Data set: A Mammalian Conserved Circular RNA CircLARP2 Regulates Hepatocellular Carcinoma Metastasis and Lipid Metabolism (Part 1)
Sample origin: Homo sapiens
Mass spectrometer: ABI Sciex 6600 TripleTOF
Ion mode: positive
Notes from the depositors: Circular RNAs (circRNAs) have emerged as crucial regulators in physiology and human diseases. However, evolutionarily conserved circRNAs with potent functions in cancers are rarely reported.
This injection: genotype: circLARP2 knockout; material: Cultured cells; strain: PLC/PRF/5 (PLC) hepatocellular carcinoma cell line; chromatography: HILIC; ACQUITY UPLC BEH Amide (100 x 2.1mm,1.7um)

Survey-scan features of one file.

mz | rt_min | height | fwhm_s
890.936 | 5.49 | 1.2e4 | 6
755.956 | 5.49 | 8.0e3 | 7
550.945 | 5.49 | 7.7e3 | 5
509.945 | 5.49 | 6.3e3 | 5
232.169 | 5.49 | 5.9e3 | 9
144.046 | 5.49 | 4.7e3 | 14
546.949 | 5.49 | 3.8e3 | 5
660.960 | 5.49 | 3.4e3 | 6
636.944 | 5.49 | 3.4e3 | 8
468.943 | 5.49 | 3.1e3 | 5
633.454 | 5.49 | 3.1e3 | 5
669.956 | 5.49 | 2.5e3 | 4
902.917 | 5.49 | 2.1e3 | 3
726.932 | 5.50 | 1.9e4 | 6
644.927 | 5.50 | 1.9e4 | 6
265.110 | 5.50 | 1.7e4 | 21
808.936 | 5.50 | 1.6e4 | 6
144.984 | 5.50 | 1.4e4 | 11
192.098 | 5.50 | 1.2e4 | 4
591.950 | 5.50 | 8.2e3 | 6
496.954 | 5.50 | 7.5e3 | 6
250.946 | 5.50 | 7.2e3 | 6
308.931 | 5.50 | 6.8e3 | 5
293.962 | 5.50 | 6.3e3 | 13
578.956 | 5.50 | 5.8e3 | 5
685.929 | 5.50 | 5.4e3 | 4
603.931 | 5.50 | 5.1e3 | 4
344.982 | 5.50 | 4.2e3 | 13
521.928 | 5.50 | 3.9e3 | 4
668.889 | 5.50 | 3.9e3 | 5
849.937 | 5.50 | 3.5e3 | 5
742.960 | 5.50 | 3.4e3 | 5
449.977 | 5.50 | 3.2e3 | 14
756.461 | 5.50 | 2.7e3 | 5
628.954 | 5.50 | 2.7e3 | 7
472.938 | 5.50 | 2.7e3 | 5
587.955 | 5.50 | 2.4e3 | 4
551.451 | 5.50 | 2.2e3 | 3
738.917 | 5.50 | 2.2e3 | 3
1078.900 | 5.50 | 2.1e3 | 5
